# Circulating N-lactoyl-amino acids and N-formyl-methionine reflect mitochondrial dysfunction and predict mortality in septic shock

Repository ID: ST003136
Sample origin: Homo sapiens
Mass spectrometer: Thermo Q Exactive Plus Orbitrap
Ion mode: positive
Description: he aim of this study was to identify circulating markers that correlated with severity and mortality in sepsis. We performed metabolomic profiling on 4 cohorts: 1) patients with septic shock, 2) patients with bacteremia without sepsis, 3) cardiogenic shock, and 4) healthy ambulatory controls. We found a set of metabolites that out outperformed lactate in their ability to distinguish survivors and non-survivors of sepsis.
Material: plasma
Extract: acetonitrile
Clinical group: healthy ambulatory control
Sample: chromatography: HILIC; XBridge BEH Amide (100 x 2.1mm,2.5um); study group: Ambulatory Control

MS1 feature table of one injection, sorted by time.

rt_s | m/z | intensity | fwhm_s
464 | 214.032 | 6.7e4 | 60
464 | 361.020 | 5.7e4 | 45
465 | 142.948 | 7.6e5 | 44
465 | 239.001 | 6.8e4 | 57
465 | 157.170 | 5.5e4 | 24
465 | 233.150 | 5.3e4 | 10
467 | 128.954 | 1.2e6 | 15
467 | 164.930 | 5.1e5 | 45
467 | 284.889 | 5.7e4 | 39
468 | 188.139 | 4.5e5 | 10
468 | 228.146 | 7.5e4 | 14
470 | 175.144 | 8.3e4 | 12
473 | 221.150 | 2.0e5 | 8
473 | 279.686 | 7.4e4 | 21
474 | 289.151 | 3.4e5 | 12
474 | 339.038 | 9.5e4 | 58
474 | 293.171 | 8.2e4 | 6
476 | 158.922 | 9.3e4 | 291
476 | 202.886 | 5.0e4 | 42
477 | 88.076 | 5.0e5 | 63
477 | 144.113 | 2.1e5 | 5
477 | 220.926 | 1.7e5 | 31
477 | 190.132 | 1.5e5 | 9
477 | 262.907 | 1.3e5 | 40
477 | 204.134 | 8.3e4 | 9
477 | 242.907 | 7.1e4 | 35
478 | 75.055 | 5.2e5 | 66
478 | 260.172 | 2.4e5 | 8
478 | 180.904 | 1.8e5 | 45
478 | 174.124 | 1.5e5 | 19
478 | 117.074 | 1.3e5 | 4
478 | 224.139 | 1.1e5 | 19
478 | 389.973 | 9.3e4 | 71
478 | 78.956 | 5.8e4 | 61
478 | 315.068 | 5.0e4 | 18
479 | 114.092 | 5.0e5 | 73
479 | 70.065 | 3.3e5 | 4
479 | 211.117 | 8.0e4 | 9
479 | 141.114 | 5.4e4 | 10
481 | 175.110 | 7.4e5 | 7
481 | 253.096 | 7.4e4 | 13
482 | 145.108 | 2.9e5 | 4
482 | 235.057 | 2.0e5 | 10
482 | 175.106 | 1.7e5 | 10
482 | 129.114 | 1.3e5 | 11
482 | 241.065 | 1.1e5 | 6
482 | 146.093 | 1.1e5 | 12
482 | 173.103 | 8.3e4 | 15
482 | 520.121 | 7.4e4 | 9
482 | 131.094 | 6.5e4 | 11
482 | 132.077 | 6.4e4 | 7
482 | 513.152 | 6.1e4 | 7
482 | 325.047 | 5.5e4 | 5
482 | 257.039 | 5.4e4 | 5
482 | 118.069 | 4.9e4 | 477
482 | 259.076 | 4.7e4 | 6
482 | 511.173 | 4.6e4 | 9
483 | 115.087 | 1.1e6 | 9
483 | 175.111 | 1.1e6 | 11
483 | 219.083 | 7.4e5 | 10
483 | 177.061 | 1.9e5 | 24
483 | 175.103 | 1.8e5 | 12
483 | 148.108 | 1.4e5 | 7
483 | 85.076 | 1.3e5 | 21
483 | 491.170 | 6.7e4 | 9
483 | 217.053 | 5.2e4 | 7
483 | 275.038 | 4.8e4 | 32
483 | 333.034 | 4.6e4 | 13
483 | 542.103 | 4.5e4 | 7
484 | 213.075 | 3.6e5 | 12
484 | 371.212 | 3.3e5 | 7
484 | 295.078 | 1.6e5 | 12
484 | 393.194 | 1.4e5 | 7
484 | 179.090 | 1.4e5 | 11
484 | 228.232 | 5.6e4 | 96
484 | 489.192 | 5.5e4 | 11
484 | 87.046 | 5.2e4 | 82
484 | 415.176 | 5.1e4 | 6
486 | 158.092 | 1.0e6 | 11
486 | 349.230 | 1.0e6 | 10
486 | 157.108 | 1.9e5 | 10
486 | 132.077 | 7.1e4 | 17
487 | 246.181 | 1.2e6 | 7
487 | 158.093 | 9.4e5 | 15
487 | 80.050 | 4.3e5 | 9
487 | 100.076 | 3.1e5 | 6
487 | 155.079 | 2.0e5 | 18
487 | 114.103 | 1.3e5 | 15
487 | 73.063 | 1.0e5 | 16
487 | 387.170 | 7.6e4 | 6
487 | 345.149 | 6.9e4 | 16
487 | 123.594 | 5.7e4 | 10
487 | 128.082 | 4.7e4 | 21
488 | 252.134 | 1.2e6 | 7
488 | 131.090 | 8.3e5 | 4
488 | 191.139 | 7.3e5 | 12
488 | 88.076 | 5.4e5 | 13
488 | 99.092 | 5.3e5 | 4
488 | 112.087 | 4.5e5 | 13
488 | 85.065 | 1.5e5 | 15
488 | 365.188 | 1.4e5 | 8
488 | 117.102 | 1.1e5 | 15
488 | 98.060 | 9.9e4 | 31
488 | 485.144 | 7.1e4 | 17
488 | 87.079 | 6.8e4 | 10
488 | 174.088 | 6.1e4 | 21
488 | 142.086 | 5.1e4 | 20
489 | 175.125 | 9.0e5 | 18
489 | 70.065 | 7.0e5 | 8
489 | 175.129 | 5.7e5 | 16
489 | 128.071 | 4.9e5 | 17
489 | 98.096 | 3.4e5 | 11
489 | 175.042 | 3.2e5 | 15
489 | 175.134 | 1.8e5 | 17
489 | 157.108 | 1.8e5 | 8
489 | 175.141 | 1.3e5 | 8
489 | 74.024 | 1.3e5 | 18
489 | 113.107 | 9.5e4 | 11
489 | 99.067 | 9.4e4 | 342
489 | 154.061 | 6.0e4 | 114
489 | 143.118 | 5.9e4 | 26
490 | 104.071 | 3.2e5 | 8
490 | 100.076 | 2.8e5 | 29
490 | 207.051 | 2.6e5 | 16
490 | 183.110 | 2.5e5 | 10
490 | 175.199 | 1.8e5 | 20
490 | 311.035 | 1.7e5 | 21
490 | 162.126 | 1.6e5 | 10
490 | 101.107 | 1.2e5 | 15
490 | 337.182 | 1.1e5 | 10
490 | 479.123 | 7.8e4 | 10
490 | 527.251 | 7.3e4 | 10
490 | 638.220 | 7.2e4 | 11
490 | 463.162 | 5.3e4 | 13
490 | 111.092 | 4.5e4 | 27
490 | 267.072 | 4.5e4 | 10
490 | 303.069 | 4.5e4 | 10
492 | 129.102 | 7.4e5 | 15
492 | 359.164 | 3.1e5 | 11
492 | 118.123 | 3.1e5 | 89
492 | 185.069 | 2.8e5 | 16
492 | 175.195 | 2.1e5 | 13
492 | 293.218 | 1.7e5 | 11
492 | 190.157 | 1.6e5 | 11
492 | 205.092 | 7.9e4 | 10
492 | 477.150 | 7.7e4 | 13
492 | 175.151 | 7.6e4 | 11
492 | 375.138 | 7.5e4 | 11
492 | 315.200 | 5.8e4 | 11
492 | 134.094 | 5.5e4 | 39
492 | 239.106 | 5.4e4 | 31
493 | 127.098 | 7.9e5 | 12
493 | 117.074 | 4.4e5 | 29
493 | 161.121 | 1.2e5 | 8
493 | 112.076 | 8.6e4 | 16
493 | 279.203 | 7.7e4 | 16
493 | 116.075 | 5.5e4 | 25
494 | 289.054 | 2.7e5 | 17
494 | 357.250 | 2.3e5 | 11
494 | 514.097 | 1.4e5 | 32
494 | 97.076 | 1.3e5 | 47
494 | 130.081 | 9.9e4 | 10
494 | 273.080 | 9.9e4 | 26
494 | 144.138 | 8.6e4 | 12
494 | 327.009 | 7.9e4 | 38
494 | 146.081 | 7.1e4 | 446
494 | 147.054 | 4.9e4 | 10
494 | 387.030 | 4.8e4 | 20
495 | 260.197 | 4.0e5 | 10
495 | 133.092 | 4.9e4 | 5
496 | 175.091 | 7.9e4 | 23
496 | 171.053 | 6.1e4 | 20
498 | 255.145 | 4.2e5 | 7
498 | 179.128 | 3.0e5 | 12
498 | 492.114 | 1.0e5 | 34
498 | 536.078 | 7.1e4 | 25
498 | 130.082 | 6.2e4 | 11
498 | 247.043 | 4.8e4 | 15
498 | 314.171 | 4.8e4 | 9
499 | 144.102 | 3.1e5 | 17
499 | 144.982 | 3.0e5 | 218
499 | 155.079 | 1.9e5 | 18
499 | 72.081 | 1.1e5 | 110
499 | 231.069 | 9.5e4 | 28
499 | 126.091 | 7.6e4 | 16
499 | 218.150 | 7.2e4 | 27
499 | 209.129 | 6.9e4 | 11
499 | 232.166 | 6.1e4 | 9
500 | 130.159 | 5.7e4 | 279
501 | 87.046 | 5.0e4 | 13
505 | 185.129 | 6.5e4 | 15
508 | 142.939 | 4.8e4 | 210
508 | 133.092 | 4.7e4 | 19
509 | 75.055 | 5.3e5 | 172
509 | 114.066 | 4.0e5 | 107
509 | 309.166 | 7.1e4 | 29
510 | 146.980 | 1.4e5 | 174
510 | 164.921 | 5.1e4 | 48
510 | 132.077 | 4.8e4 | 13
513 | 128.954 | 6.6e5 | 18
514 | 130.123 | 7.2e4 | 10
514 | 176.142 | 7.2e4 | 9
522 | 128.954 | 6.6e5 | 14
523 | 186.912 | 6.6e4 | 216
529 | 298.187 | 3.0e5 | 13
542 | 130.050 | 8.4e5 | 102
542 | 189.087 | 1.4e5 | 73
542 | 383.965 | 1.2e5 | 64
542 | 315.065 | 5.9e4 | 58
542 | 712.993 | 5.3e4 | 51
543 | 331.054 | 2.8e5 | 69
543 | 159.149 | 2.1e5 | 31
543 | 465.968 | 1.8e5 | 76
543 | 302.020 | 1.2e5 | 56
543 | 324.002 | 6.9e4 | 73
545 | 128.954 | 5.5e5 | 9
545 | 443.986 | 1.4e5 | 65
545 | 363.036 | 6.7e4 | 56
546 | 367.991 | 7.8e5 | 70
546 | 235.093 | 5.4e5 | 72
546 | 104.071 | 3.9e5 | 411
546 | 344.014 | 1.8e5 | 58
546 | 405.947 | 1.0e5 | 79
546 | 471.976 | 5.6e4 | 64
555 | 128.954 | 6.3e5 | 6
556 | 177.087 | 3.9e5 | 123
556 | 389.973 | 3.6e5 | 76
556 | 315.061 | 7.1e4 | 51
556 | 509.933 | 6.5e4 | 72
556 | 734.975 | 5.1e4 | 43
557 | 88.076 | 5.9e5 | 180
557 | 317.084 | 1.7e5 | 65
557 | 214.032 | 1.4e5 | 97
557 | 487.950 | 1.3e5 | 76
557 | 89.035 | 1.2e5 | 408
557 | 315.099 | 6.9e4 | 68
557 | 365.996 | 4.8e4 | 60
587 | 142.948 | 6.7e5 | 101
619 | 128.954 | 7.8e5 | 179
619 | 142.948 | 7.2e5 | 44
619 | 164.930 | 3.6e5 | 248
619 | 114.066 | 3.1e5 | 92
619 | 339.038 | 1.0e5 | 191
636 | 168.946 | 5.5e4 | 232
640 | 104.992 | 1.1e5 | 298
640 | 361.020 | 5.2e4 | 145
642 | 144.928 | 2.5e5 | 227
650 | 236.899 | 5.5e4 | 199
651 | 156.077 | 4.5e5 | 14
656 | 142.948 | 7.1e5 | 17
660 | 175.119 | 1.1e6 | 14
660 | 142.948 | 7.0e5 | 13
660 | 147.113 | 4.8e5 | 68
665 | 156.077 | 4.7e5 | 124
665 | 242.907 | 8.2e4 | 191
676 | 122.081 | 1.0e6 | 29
676 | 175.119 | 8.9e5 | 22
676 | 170.092 | 6.8e5 | 101
677 | 142.948 | 6.8e5 | 26
677 | 262.907 | 1.1e5 | 232
677 | 300.892 | 8.7e4 | 208
681 | 88.076 | 4.8e5 | 64
681 | 298.903 | 5.6e4 | 246
682 | 220.925 | 2.8e5 | 236
690 | 340.884 | 5.4e4 | 179
691 | 114.066 | 2.5e5 | 12
705 | 175.119 | 6.8e5 | 54
705 | 142.948 | 6.4e5 | 16
712 | 122.081 | 9.4e5 | 35
712 | 114.066 | 2.8e5 | 38
724 | 142.948 | 5.9e5 | 8
731 | 142.948 | 5.5e5 | 7
739 | 122.081 | 8.8e5 | 26
739 | 142.948 | 5.2e5 | 13
765 | 215.016 | 3.0e5 | 182
766 | 122.081 | 8.6e5 | 5
766 | 114.066 | 2.5e5 | 30
768 | 276.921 | 5.8e4 | 204
777 | 114.066 | 2.3e5 | 20
781 | 106.068 | 7.7e4 | 166
788 | 203.053 | 8.6e4 | 107
793 | 114.066 | 2.3e5 | 8
793 | 288.196 | 4.9e4 | 118
794 | 122.081 | 9.7e5 | 28
794 | 119.086 | 1.9e5 | 158
794 | 368.999 | 8.4e4 | 135
797 | 145.050 | 4.6e4 | 95
805 | 347.017 | 2.0e5 | 128
805 | 198.944 | 1.9e5 | 124
805 | 176.962 | 1.9e5 | 132
805 | 290.906 | 7.9e4 | 67
806 | 210.061 | 6.1e4 | 96
809 | 122.081 | 1.1e6 | 16
809 | 114.066 | 2.3e5 | 16
810 | 180.087 | 1.0e5 | 158
810 | 210.988 | 6.3e4 | 81
821 | 114.066 | 2.2e5 | 15
829 | 126.055 | 1.4e5 | 187
829 | 186.107 | 4.8e4 | 141
833 | 274.932 | 1.1e5 | 77
834 | 224.965 | 1.1e5 | 75
834 | 168.998 | 8.7e4 | 63
834 | 100.039 | 8.5e4 | 226
835 | 161.024 | 3.2e5 | 66
835 | 135.080 | 2.1e5 | 141
835 | 136.076 | 4.9e4 | 231
835 | 137.133 | 4.6e4 | 98
837 | 84.044 | 3.9e5 | 207
837 | 254.975 | 2.8e5 | 77
837 | 114.066 | 2.3e5 | 16
837 | 88.058 | 9.6e4 | 107
837 | 209.990 | 8.9e4 | 78
837 | 144.066 | 8.2e4 | 378
837 | 124.039 | 7.0e4 | 260
837 | 132.075 | 5.1e4 | 140
837 | 96.995 | 4.9e4 | 70
837 | 188.092 | 4.6e4 | 401
837 | 262.077 | 4.5e4 | 70
838 | 214.090 | 2.6e5 | 119
839 | 108.044 | 6.1e4 | 166
842 | 208.991 | 9.4e5 | 78
842 | 316.979 | 4.7e4 | 101
843 | 174.973 | 7.8e4 | 70
847 | 240.000 | 1.1e5 | 80
847 | 317.172 | 6.4e4 | 11
848 | 239.001 | 1.1e6 | 95
848 | 318.939 | 1.5e5 | 71
848 | 295.190 | 1.2e5 | 7
848 | 199.009 | 1.2e5 | 70
848 | 340.248 | 7.5e4 | 7
848 | 240.998 | 7.3e4 | 95
848 | 167.037 | 6.7e4 | 55
850 | 118.086 | 1.3e6 | 101
850 | 191.073 | 2.5e5 | 62
850 | 313.983 | 1.4e5 | 58
850 | 165.021 | 1.2e5 | 26
850 | 382.200 | 1.1e5 | 76
850 | 501.199 | 5.1e4 | 130
851 | 194.118 | 4.4e5 | 13
851 | 229.050 | 4.2e5 | 13
851 | 231.066 | 3.2e5 | 29
851 | 189.058 | 2.8e5 | 21
851 | 134.118 | 1.1e5 | 17
851 | 409.200 | 9.6e4 | 20
851 | 338.163 | 9.1e4 | 33
851 | 259.061 | 8.4e4 | 80
851 | 247.040 | 5.6e4 | 40
851 | 245.024 | 5.4e4 | 65
851 | 100.051 | 5.2e4 | 154
852 | 155.974 | 3.1e5 | 9
852 | 157.975 | 1.5e5 | 70
852 | 173.985 | 1.1e5 | 8
852 | 175.985 | 1.1e5 | 79
852 | 299.258 | 6.5e4 | 5
852 | 159.970 | 5.9e4 | 70
852 | 177.981 | 4.7e4 | 69
852 | 311.163 | 4.7e4 | 70
852 | 154.977 | 4.6e4 | 8
854 | 197.001 | 2.4e5 | 8
854 | 217.107 | 1.0e5 | 13
854 | 185.081 | 8.3e4 | 12
854 | 109.101 | 7.0e4 | 13
854 | 95.086 | 4.9e4 | 33
854 | 288.004 | 4.9e4 | 50
854 | 202.107 | 4.7e4 | 25
854 | 140.002 | 4.5e4 | 10
855 | 122.071 | 2.0e5 | 14
855 | 172.133 | 1.5e5 | 9
855 | 126.066 | 8.7e4 | 56
855 | 223.064 | 7.1e4 | 9
855 | 108.056 | 7.0e4 | 16
855 | 186.149 | 5.3e4 | 9
855 | 192.088 | 4.6e4 | 22
856 | 276.196 | 1.3e6 | 7
856 | 339.264 | 2.7e5 | 7
856 | 316.188 | 1.2e5 | 7
856 | 200.165 | 9.7e4 | 7
856 | 220.133 | 6.9e4 | 7
858 | 120.056 | 2.6e5 | 16
858 | 214.180 | 1.3e5 | 7
858 | 327.008 | 1.2e5 | 8
858 | 329.005 | 1.1e5 | 8
858 | 294.206 | 7.0e4 | 7
858 | 173.082 | 6.2e4 | 10
858 | 163.075 | 5.4e4 | 8
858 | 199.169 | 4.6e4 | 9
859 | 149.023 | 5.3e5 | 10
859 | 228.196 | 3.6e5 | 7
859 | 279.159 | 2.6e5 | 7
859 | 134.071 | 1.5e5 | 16
859 | 205.086 | 1.5e5 | 9
859 | 415.211 | 1.4e5 | 7
859 | 288.253 | 1.3e5 | 8
859 | 432.238 | 1.1e5 | 7
859 | 128.107 | 9.9e4 | 116
859 | 174.078 | 9.7e4 | 10
859 | 399.251 | 8.2e4 | 7
859 | 158.154 | 7.2e4 | 7
859 | 143.118 | 7.0e4 | 10
859 | 149.082 | 7.0e4 | 12
